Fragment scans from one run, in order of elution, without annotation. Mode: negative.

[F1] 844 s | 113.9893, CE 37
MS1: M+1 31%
97.993 [100],
70.442 [87],
64.604 [87],
62.612 [90],
60.181 [95],
58.834 [83]

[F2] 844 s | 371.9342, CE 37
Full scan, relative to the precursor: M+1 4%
126.905 [100]

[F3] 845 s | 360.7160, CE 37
360.716 [100],
139.644 [5],
126.905 [77],
75.668 [5],
72.403 [10]

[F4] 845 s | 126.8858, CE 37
127.049 [1],
126.905 [100]

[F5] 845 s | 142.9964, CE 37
87.879 [8],
75.009 [100],
74.943 [7],
55.085 [7]

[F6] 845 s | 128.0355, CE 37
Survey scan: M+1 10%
128.036 [100],
123.448 [15],
92.098 [16],
50.565 [14]

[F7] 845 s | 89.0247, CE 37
89.025 [100],
60.919 [66],
55.453 [69]

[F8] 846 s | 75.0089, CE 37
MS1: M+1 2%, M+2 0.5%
75.009 [100],
72.993 [8]

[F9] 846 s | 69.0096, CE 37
69.010 [100],
68.591 [48]

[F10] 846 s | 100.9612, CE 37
84.951 [100]

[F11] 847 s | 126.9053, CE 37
127.048 [1],
126.905 [100]

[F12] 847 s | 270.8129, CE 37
126.905 [100]

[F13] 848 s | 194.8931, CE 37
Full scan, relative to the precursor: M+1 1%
194.893 [4],
126.905 [100]

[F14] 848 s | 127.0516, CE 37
127.050 [1],
126.905 [100]

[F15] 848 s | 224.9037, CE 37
126.905 [100]

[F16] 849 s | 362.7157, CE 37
362.716 [98],
234.107 [6],
126.905 [100],
52.031 [5]

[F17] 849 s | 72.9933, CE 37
72.993 [100],
67.313 [40]

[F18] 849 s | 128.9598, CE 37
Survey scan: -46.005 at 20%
122.991 [93],
114.124 [99],
94.447 [82],
76.688 [100],
70.987 [93],
59.815 [77],
54.520 [74],
53.205 [93]

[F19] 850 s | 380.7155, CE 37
380.716 [12],
126.905 [100]

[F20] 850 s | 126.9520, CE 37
127.050 [1],
126.905 [100]

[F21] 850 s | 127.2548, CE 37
127.052 [1],
126.905 [100]

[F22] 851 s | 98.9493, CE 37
98.949 [100],
82.954 [4]

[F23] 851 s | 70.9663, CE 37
66.812 [100],
61.081 [91]

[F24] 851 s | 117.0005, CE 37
73.030 [100],
68.531 [16],
62.753 [14]

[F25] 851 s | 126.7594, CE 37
127.049 [1],
126.905 [100]

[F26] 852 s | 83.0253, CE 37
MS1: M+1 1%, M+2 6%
83.025 [100],
73.074 [5],
70.607 [5],
52.268 [4]

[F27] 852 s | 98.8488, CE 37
82.955 [100]

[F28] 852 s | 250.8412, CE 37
250.841 [16],
126.906 [15],
100.947 [100]

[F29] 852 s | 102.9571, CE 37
59.014 [100]

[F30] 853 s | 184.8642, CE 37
184.864 [34],
126.906 [100],
71.123 [17]

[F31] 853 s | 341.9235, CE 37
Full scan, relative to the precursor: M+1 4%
126.905 [100]

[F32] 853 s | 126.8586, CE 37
126.905 [100]

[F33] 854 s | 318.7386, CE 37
318.738 [100],
126.906 [36],
73.890 [4]

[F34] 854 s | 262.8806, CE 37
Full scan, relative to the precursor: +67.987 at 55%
194.893 [22],
162.153 [5],
126.905 [100],
103.641 [7],
81.508 [5],
73.413 [5]

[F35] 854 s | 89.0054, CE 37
62.173 [100],
55.104 [74],
54.838 [67],
53.646 [71],
50.252 [74]

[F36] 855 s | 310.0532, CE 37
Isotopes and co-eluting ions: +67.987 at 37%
205.147 [25],
174.078 [97],
170.044 [43],
140.084 [23],
126.906 [36],
107.030 [21],
106.068 [23],
102.056 [100],
100.922 [21],
51.986 [21]

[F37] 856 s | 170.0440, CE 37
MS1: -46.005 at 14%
102.056 [100],
73.052 [4],
54.456 [4]

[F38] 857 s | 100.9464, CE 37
100.946 [100],
84.951 [5]

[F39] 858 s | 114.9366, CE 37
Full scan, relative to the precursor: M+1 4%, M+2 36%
114.937 [100],
96.522 [2],
89.490 [2],
87.981 [2],
73.335 [2],
71.245 [2],
69.526 [2],
60.743 [2],
50.844 [2],
50.438 [2]

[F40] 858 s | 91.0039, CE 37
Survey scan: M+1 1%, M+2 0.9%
84.268 [25],
76.656 [22],
71.975 [100],
64.258 [23],
57.186 [24],
52.637 [21]

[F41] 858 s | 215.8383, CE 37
215.838 [100],
126.905 [49]

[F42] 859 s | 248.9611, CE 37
126.905 [9],
112.986 [5],
98.949 [100]

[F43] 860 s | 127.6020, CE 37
83.136 [75],
78.938 [63],
72.544 [100],
56.868 [75],
55.148 [60]

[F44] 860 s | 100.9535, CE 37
84.951 [100],
71.105 [22]

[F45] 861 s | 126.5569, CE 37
127.049 [1],
126.905 [100]

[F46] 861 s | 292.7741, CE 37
292.775 [32],
190.982 [4],
126.905 [100]

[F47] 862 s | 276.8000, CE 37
276.800 [80],
126.905 [100]

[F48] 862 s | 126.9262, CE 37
126.905 [100]

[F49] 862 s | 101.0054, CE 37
84.951 [100]

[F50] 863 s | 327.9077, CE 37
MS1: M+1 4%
126.906 [100]

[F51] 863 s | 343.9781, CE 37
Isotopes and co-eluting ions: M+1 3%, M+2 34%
291.521 [5],
155.556 [5],
126.905 [6],
111.603 [4],
106.140 [4],
98.949 [100],
71.243 [9],
71.239 [9]

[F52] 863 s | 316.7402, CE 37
316.740 [100],
279.307 [2],
126.905 [20],
112.986 [15],
62.988 [1]

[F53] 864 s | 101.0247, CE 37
84.951 [100]

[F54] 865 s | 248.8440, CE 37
248.844 [17],
126.905 [11],
112.986 [6],
98.949 [100]

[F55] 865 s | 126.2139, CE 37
126.212 [100],
72.404 [51],
72.401 [65],
63.064 [52]

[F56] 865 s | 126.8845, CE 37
127.047 [1],
126.905 [100]

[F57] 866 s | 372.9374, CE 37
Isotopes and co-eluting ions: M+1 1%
126.905 [100]

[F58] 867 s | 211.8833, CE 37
211.883 [9],
126.905 [100]

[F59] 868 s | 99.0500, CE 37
99.048 [22],
82.954 [100]

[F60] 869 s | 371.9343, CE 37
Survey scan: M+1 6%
126.905 [100]

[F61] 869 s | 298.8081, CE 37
181.094 [56],
126.905 [100],
114.523 [49],
105.307 [44],
104.047 [44],
101.265 [51],
100.779 [41]

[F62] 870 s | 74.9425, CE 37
72.993 [100]

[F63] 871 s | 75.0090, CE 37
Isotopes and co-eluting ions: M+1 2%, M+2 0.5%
75.009 [100],
72.993 [9]

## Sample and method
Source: Mus musculus
MS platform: Thermo Q Exactive Plus Orbitrap
Treatment: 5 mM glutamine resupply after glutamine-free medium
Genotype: wild type
Time: 60 min after glutamine
Material: primary hepatocytes
Sample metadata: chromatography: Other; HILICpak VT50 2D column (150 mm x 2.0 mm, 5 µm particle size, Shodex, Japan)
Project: GLS2KO vs WT mouse hepatocytes
